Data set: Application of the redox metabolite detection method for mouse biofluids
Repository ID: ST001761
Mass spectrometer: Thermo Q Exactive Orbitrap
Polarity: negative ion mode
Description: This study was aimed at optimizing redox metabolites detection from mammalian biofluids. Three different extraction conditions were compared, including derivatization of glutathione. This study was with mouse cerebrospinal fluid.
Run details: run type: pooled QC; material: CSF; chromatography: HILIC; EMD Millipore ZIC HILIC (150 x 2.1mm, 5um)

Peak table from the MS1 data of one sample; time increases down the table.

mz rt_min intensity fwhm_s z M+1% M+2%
306.985 8.18 9.0e4 3 - - -
335.017 8.18 4.5e4 5 - - -
364.991 8.18 4.1e4 4 - - -
137.024 8.18 3.5e4 158 - - -
246.898 8.18 3.3e4 9 - - -
120.996 8.18 1.9e4 9 - - -
186.115 8.18 1.6e4 8 - - -
121.041 8.21 2.6e4 27 - - -
213.143 8.21 2.2e4 26 - - -
94.984 8.21 1.8e4 6 - - -
313.078 8.21 1.7e4 6 - - -
121.066 8.21 1.7e4 12 - - -
97.041 8.21 1.6e4 9 - - -
236.174 8.21 1.5e4 15 - - -
96.977 8.23 1.1e5 9 - - -
144.006 8.23 4.2e4 18 - - -
280.903 8.23 2.9e4 4 - - -
96.009 8.23 2.8e4 41 - - -
227.129 8.23 2.4e4 5 - - -
223.077 8.23 1.9e4 18 - - -
169.135 8.23 1.8e4 15 - - -
191.129 8.23 1.8e4 18 - - -
130.087 8.23 1.7e4 6 - - -
239.129 8.23 1.5e4 5 - - -
259.921 8.23 1.5e4 6 - - -
206.163 8.23 1.5e4 12 - - -
123.045 8.26 2.2e4 35 - - -
262.153 8.26 2.2e4 8 - - -
166.015 8.26 2.1e4 6 - - -
126.092 8.26 1.9e4 14 - - -
94.038 8.26 1.7e4 38 - - -
327.180 8.26 1.5e4 6 - - -
335.017 8.29 5.7e4 3 - - -
364.991 8.29 4.4e4 3 - - -
220.147 8.29 4.3e4 5 - - -
279.053 8.29 3.5e4 5 - - -
194.940 8.29 3.1e4 29 - - -
134.973 8.29 3.0e4 38 - - -
134.047 8.29 2.5e4 8 - - -
173.118 8.29 2.1e4 15 - - -
192.103 8.29 1.9e4 33 - - -
155.000 8.29 1.8e4 8 - - -
123.056 8.31 1.9e4 17 - - -
139.077 8.31 1.6e4 23 - - -
298.914 8.34 5.0e4 26 - - -
181.072 8.34 4.9e4 18 - - -
320.896 8.34 3.9e4 29 - - -
163.113 8.34 3.2e4 12 - - -
116.035 8.34 2.8e4 59 - - -
77.970 8.34 2.5e4 35 - - -
358.881 8.34 2.0e4 12 - - -
120.996 8.34 1.7e4 6 - - -
348.056 8.34 1.7e4 21 - - -
166.066 8.34 1.7e4 27 - - -
102.064 8.34 1.6e4 11 - - -
314.886 8.34 1.5e4 3 - - -
238.128 8.34 1.5e4 6 - - -
93.019 8.36 5.6e4 106 - - -
114.020 8.36 4.0e4 39 - - -
74.994 8.36 3.4e4 44 - - -
211.134 8.36 2.5e4 38 - - -
360.888 8.36 2.1e4 20 - - -
156.955 8.36 1.9e4 12 - - -
257.981 8.39 1.3e5 5 - - -
306.985 8.39 1.3e5 5 - - -
162.960 8.39 1.1e5 36 - - -
140.978 8.39 1.0e5 41 - - -
206.950 8.39 9.6e4 39 - - -
334.896 8.39 5.0e4 24 - - -
246.930 8.39 3.9e4 24 - - -
364.991 8.39 3.3e4 5 - - -
312.914 8.39 3.1e4 21 - - -
86.025 8.39 2.2e4 20 - - -
257.925 8.39 1.8e4 12 - - -
159.973 8.39 1.7e4 12 - - -
308.981 8.39 1.7e4 9 - - -
75.045 8.39 1.7e4 15 - - -
336.899 8.41 2.0e4 12 - - -
295.885 8.44 7.3e4 6 - - -
294.904 8.44 5.5e4 32 - - -
180.958 8.44 4.6e4 38 - - -
169.087 8.44 4.6e4 48 - - -
335.017 8.44 4.2e4 5 - - -
175.044 8.44 3.2e4 18 - - -
400.869 8.44 2.5e4 18 - - -
174.955 8.44 2.4e4 12 - - -
152.044 8.44 2.0e4 26 - - -
166.999 8.44 1.9e4 15 - - -
169.098 8.44 1.9e4 32 - - -
166.015 8.44 1.8e4 11 - - -
144.030 8.44 1.8e4 9 - - -
350.870 8.44 1.7e4 24 - - -
268.924 8.44 1.7e4 32 - - -
252.994 8.44 1.6e4 20 - - -
169.135 8.44 1.6e4 11 - - -
117.019 8.46 1.7e5 21 - - -
188.939 8.46 1.5e5 39 - - -
156.943 8.46 1.1e5 42 - - -
122.968 8.46 1.1e5 41 - - -
96.977 8.46 1.0e5 9 - - -
222.915 8.46 9.8e4 33 - - -
204.913 8.46 5.9e4 38 - - -
244.906 8.46 4.3e4 35 - - -
328.879 8.46 3.7e4 31 - - -
184.968 8.46 3.3e4 39 - - -
416.947 8.46 3.0e4 11 - - -
134.047 8.46 2.9e4 14 - - -
259.984 8.46 2.7e4 9 - - -
260.929 8.46 2.5e4 9 - - -
138.942 8.46 1.7e4 11 - - -
120.996 8.46 1.7e4 21 - - -
112.999 8.46 1.7e4 14 - - -
130.087 8.46 1.7e4 14 - - -
306.985 8.48 1.1e5 6 1 12 -
426.937 8.48 2.5e4 3 - - -
260.993 8.48 1.7e4 4 - - -
111.009 8.49 1.5e5 24 1 7 -
154.947 8.49 9.3e4 36 - - -
169.014 8.49 3.6e4 21 - - -
310.878 8.49 3.4e4 20 - - -
152.981 8.49 3.3e4 41 - - -
140.966 8.49 2.8e4 44 - - -
206.031 8.49 2.2e4 23 - - -
102.020 8.49 2.1e4 14 - - -
139.040 8.49 1.7e4 15 - - -
201.052 8.51 5.0e4 17 - - -
297.883 8.51 4.3e4 9 - - -
173.958 8.51 3.1e4 30 - - -
144.976 8.51 2.6e4 33 - - -
123.009 8.51 2.5e4 35 - - -
130.023 8.51 2.4e4 51 - - -
125.024 8.51 2.2e4 27 - - -
96.009 8.51 2.2e4 20 - - -
137.941 8.51 1.7e4 20 - - -
238.889 8.51 1.7e4 11 - - -
294.135 8.51 1.6e4 17 - - -
108.046 8.51 1.5e4 21 - - -
125.061 8.54 2.6e4 60 - - -
394.852 8.54 1.9e4 18 - - -
130.051 8.54 1.8e4 23 - - -
262.908 8.56 4.3e4 35 - - -
96.977 8.56 1.1e5 9 - - -
191.108 8.56 1.8e4 8 - - -
97.029 8.56 1.7e4 14 - - -
99.009 8.59 1.3e5 14 - - -
168.013 8.59 2.9e4 33 - - -
299.044 8.59 2.8e4 4 - - -
153.031 8.59 2.0e4 5 - - -
130.095 8.59 1.5e4 21 - - -
254.015 8.61 1.2e5 27 - - -
142.999 8.61 8.4e4 11 - - -
257.981 8.61 7.7e4 3 - - -
308.099 8.61 5.4e4 12 - - -
306.985 8.61 4.8e4 3 - - -
169.087 8.61 3.8e4 6 - - -
143.035 8.61 3.2e4 29 - - -
335.017 8.61 2.6e4 5 - - -
199.983 8.61 2.6e4 36 - - -
297.244 8.61 2.1e4 3 - - -
207.139 8.61 2.0e4 17 - - -
213.150 8.61 1.9e4 53 - - -
182.964 8.61 1.8e4 14 - - -
215.033 8.64 4.5e4 14 - - -
328.925 8.64 2.9e4 8 - - -
145.087 8.64 2.0e4 33 - - -
197.155 8.64 1.9e4 29 - - -
353.073 8.64 1.5e4 8 - - -
439.149 8.66 8.0e4 12 - - -
166.044 8.66 4.2e4 17 - - -
220.936 8.66 3.3e4 6 - - -
141.017 8.66 2.6e4 11 - - -
86.025 8.66 2.2e4 8 - - -
138.942 8.66 2.0e4 6 - - -
219.071 8.69 7.4e4 14 - - -
179.056 8.69 6.0e4 27 - - -
383.986 8.69 4.6e4 11 - - -
118.051 8.69 2.9e4 17 - - -
100.040 8.69 2.8e4 115 - - -
94.977 8.69 2.6e4 12 - - -
195.051 8.69 2.2e4 15 - - -
157.051 8.69 2.2e4 20 - - -
187.022 8.69 2.1e4 11 - - -
126.020 8.69 1.8e4 35 - - -
126.093 8.69 1.8e4 24 - - -
197.097 8.69 1.8e4 11 - - -
167.108 8.69 1.6e4 27 - - -
108.022 8.69 1.6e4 9 - - -
283.030 8.71 3.9e4 9 - - -
224.028 8.71 2.1e4 16 - - -
123.061 8.71 1.8e4 9 - - -
306.985 8.73 2.2e4 4 - - -
236.005 8.74 3.2e4 27 - - -
440.152 8.74 2.0e4 15 - - -
77.970 8.74 1.6e4 8 - - -
186.115 8.74 1.6e4 6 - - -
166.066 8.76 2.0e4 12 - - -
173.118 8.76 1.8e4 23 - - -
89.043 8.76 1.8e4 14 - - -
113.036 8.76 1.6e4 20 - - -
153.017 8.76 1.6e4 20 - - -
96.977 8.79 9.2e4 8 - - -
163.074 8.79 4.4e4 15 - - -
154.062 8.79 3.2e4 15 - - -
221.182 8.79 3.2e4 23 - - -
211.134 8.79 3.1e4 18 - - -
141.056 8.79 2.3e4 38 - - -
113.097 8.79 1.8e4 8 - - -
324.953 8.79 1.6e4 5 - - -
252.964 8.79 1.5e4 8 - - -
276.992 8.81 7.6e4 6 - - -
206.989 8.81 4.0e4 6 - - -
169.087 8.81 3.8e4 17 - - -
212.002 8.81 2.7e4 12 - - -
123.045 8.81 1.8e4 15 - - -
182.009 8.81 1.8e4 6 - - -
257.981 8.84 3.5e4 6 - - -
112.999 8.84 1.9e4 15 - - -
347.026 8.84 1.9e4 22 - - -
315.058 8.84 1.8e4 12 - - -
89.061 8.84 1.6e4 11 - - -
395.021 8.86 1.5e5 11 1 19 -
99.009 8.86 1.2e5 6 - - -
149.097 8.86 8.6e4 321 - - -
194.991 8.86 7.1e4 17 - - -
228.997 8.86 6.8e4 10 - - -
98.025 8.86 6.6e4 50 - - -
119.035 8.86 5.0e4 24 - - -
371.024 8.86 4.1e4 8 - - -
410.986 8.86 3.4e4 7 - - -
593.036 8.86 3.4e4 9 - - -
250.979 8.86 3.0e4 9 - - -
417.003 8.86 1.9e4 5 - - -
578.032 8.86 1.6e4 19 - - -
94.030 8.86 1.6e4 30 - - -
115.040 8.89 1.5e5 573 - - -
113.061 8.89 3.6e4 160 - - -
223.134 8.89 3.1e4 7 - - -
195.999 8.89 2.5e4 9 - - -
464.991 8.89 2.5e4 5 - - -
121.041 8.89 2.2e4 8 - - -
130.051 8.89 1.9e4 6 - - -
240.059 8.89 1.8e4 6 - - -
466.989 8.91 1.6e4 8 - - -
185.082 8.91 5.0e4 30 - - -
169.124 8.91 4.9e4 12 - - -
134.047 8.91 4.8e4 8 - - -
94.993 8.91 4.2e4 113 - - -
373.028 8.91 3.2e4 9 - - -
587.050 8.91 2.9e4 6 - - -
331.072 8.91 2.2e4 3 - - -
269.212 8.91 2.2e4 6 - - -
236.174 8.91 2.1e4 3 - - -
390.959 8.91 1.7e4 6 - - -
201.021 8.94 1.1e5 24 - - -
261.150 8.94 1.1e5 172 - - -
365.037 8.94 6.2e4 12 - - -
107.050 8.94 5.0e4 38 - - -
122.033 8.94 4.6e4 164 - - -
105.936 8.94 3.9e4 6 - - -
131.071 8.94 2.7e4 7 - - -
389.003 8.94 2.4e4 11 - - -
227.129 8.94 2.3e4 4 - - -
383.046 8.94 2.2e4 3 - - -
363.074 8.94 2.2e4 8 - - -
209.030 8.96 1.1e5 22 - - -
189.004 8.96 8.2e4 9 - - -
234.992 8.96 8.0e4 15 - - -
161.046 8.96 5.0e4 45 - - -
122.025 8.96 4.7e4 204 - - -
573.030 8.96 4.4e4 6 - - -
380.018 8.96 4.0e4 4 - - -
117.056 8.96 3.3e4 9 - - -
233.191 8.96 2.3e4 4 - - -
277.991 8.96 2.1e4 6 - - -
135.045 8.99 7.6e4 282 - - -
88.040 8.99 6.2e4 19 - - -
146.025 8.99 6.1e4 167 - - -
155.108 8.99 5.6e4 166 - - -
169.992 8.99 3.7e4 6 - - -
223.077 8.99 3.2e4 3 - - -
442.184 8.99 2.7e4 6 - - -
391.010 8.99 2.3e4 4 - - -
266.151 8.99 2.3e4 3 - - -
601.021 8.99 2.2e4 24 - - -
488.205 8.99 2.0e4 4 - - -
386.113 8.99 2.0e4 4 - - -
99.009 9.01 1.7e5 6 - - -
257.982 9.01 1.0e5 7 - - -
557.058 9.01 6.7e4 14 - - -
501.216 9.01 6.5e4 18 1 39 -
785.041 9.01 5.9e4 18 - - -
116.080 9.01 5.8e4 26 - - -
770.074 9.01 5.7e4 15 - - -
93.019 9.01 5.1e4 6 - - -
306.985 9.01 4.8e4 7 - - -
407.045 9.01 2.8e4 4 - - -
368.056 9.03 7.3e4 19 - - -
375.037 9.04 1.8e5 16 1 21 -
565.037 9.04 1.7e5 15 1 17 -
96.977 9.04 1.3e5 13 - - -
381.025 9.04 9.0e4 26 - - -
385.063 9.04 8.4e4 18 - - -
564.029 9.04 5.4e4 15 - - -
169.087 9.04 3.8e4 6 - - -
239.202 9.04 3.8e4 4 - - -
143.035 9.04 3.6e4 6 - - -
380.028 9.04 3.5e4 4 - - -
469.212 9.04 3.3e4 12 - - -
433.006 9.04 3.1e4 7 - - -
309.174 9.04 2.4e4 6 - - -
389.014 9.06 1.5e5 19 - - -
350.050 9.06 9.0e4 16 - - -
166.054 9.06 9.0e4 7 - - -
131.035 9.06 8.5e4 24 - - -
441.180 9.06 6.8e4 18 - - -
227.071 9.06 5.9e4 9 - - -
356.976 9.06 4.2e4 4 - - -
375.003 9.06 4.1e4 15 - - -
582.033 9.06 3.0e4 4 - - -
363.075 9.06 2.8e4 4 - - -
549.058 9.08 8.6e4 15 - - -
573.059 9.08 3.6e4 19 - - -
178.032 9.09 1.7e5 21 - - -
73.029 9.09 1.6e5 298 - - -
72.993 9.09 8.8e4 26 - - -
393.014 9.09 7.1e4 15 - - -
86.001 9.09 6.2e4 9 - - -
119.050 9.09 5.3e4 68 - - -
579.040 9.09 5.3e4 23 - - -
221.182 9.09 4.9e4 6 - - -
254.221 9.09 4.8e4 9 - - -
278.002 9.09 4.4e4 26 - - -
548.050 9.09 4.0e4 6 - - -
375.015 9.09 3.3e4 10 - - -
91.773 9.09 3.2e4 16 - - -
558.062 9.09 2.3e4 4 - - -
535.074 9.11 2.6e4 7 - - -
769.072 9.11 1.5e5 22 - - -
572.058 9.11 1.1e5 21 - - -
437.020 9.11 1.0e5 10 1 6 -
83.014 9.11 9.6e4 24 - - -
124.007 9.11 8.3e4 15 - - -
763.055 9.11 7.8e4 22 - - -
157.014 9.11 6.4e4 13 - - -
487.201 9.11 5.6e4 18 1 46 -
241.145 9.11 5.3e4 4 - - -
393.049 9.11 5.1e4 10 - - -
390.017 9.11 3.9e4 4 - - -
235.121 9.11 3.8e4 4 - - -
305.212 9.11 3.0e4 4 - - -
300.040 9.11 2.6e4 4 - - -
391.012 9.11 2.6e4 7 - - -
586.020 9.11 2.3e4 21 - - -
389.003 9.13 3.0e4 12 - - -
96.977 9.14 9.6e4 6 - - -
587.027 9.14 7.2e4 18 - - -
93.019 9.14 6.8e4 4 - - -
277.943 9.14 6.7e4 15 - - -
187.008 9.14 5.2e4 6 - - -
515.232 9.14 4.3e4 4 1 14 -
327.034 9.14 4.2e4 15 - - -
298.047 9.14 4.0e4 7 - - -
299.044 9.14 4.0e4 6 - - -
223.077 9.14 3.9e4 3 - - -
550.061 9.14 3.6e4 10 - - -
234.158 9.14 3.4e4 4 - - -
322.022 9.14 2.5e4 9 - - -
266.151 9.14 2.2e4 4 - - -
277.145 9.14 2.2e4 4 - - -
372.067 9.14 2.0e4 4 - - -
473.185 9.16 2.3e4 6 - - -
138.020 9.16 1.6e5 243 - - -
175.038 9.16 1.6e5 6 - - -
306.986 9.16 7.6e4 3 - - -
175.044 9.16 6.1e4 8 - - -
388.006 9.16 4.4e4 11 - - -
326.188 9.16 3.8e4 6 - - -
357.028 9.16 3.6e4 5 - - -
96.985 9.16 3.2e4 86 - - -
587.049 9.16 2.5e4 11 - - -
463.018 9.16 1.7e4 4 - - -
127.051 9.19 6.3e4 17 - - -
389.034 9.19 4.5e4 17 - - -
384.019 9.19 3.7e4 10 - - -
265.164 9.19 2.5e4 8 - - -
90.028 9.19 2.4e4 8 - - -
247.170 9.19 2.1e4 6 - - -
459.002 9.19 1.8e4 15 - - -
345.044 9.19 1.5e4 6 - - -
74.991 9.21 1.3e5 444 - - -
119.035 9.21 3.7e4 21 - - -
280.236 9.21 2.6e4 5 - - -
269.212 9.21 2.2e4 5 - - -
371.024 9.21 2.2e4 9 - - -
315.058 9.21 1.5e4 6 - - -
403.006 9.21 1.5e4 12 - - -
410.985 9.24 4.4e4 8 - - -
375.045 9.24 3.7e4 5 - - -
127.040 9.24 3.1e4 96 - - -
242.221 9.24 3.0e4 12 - - -
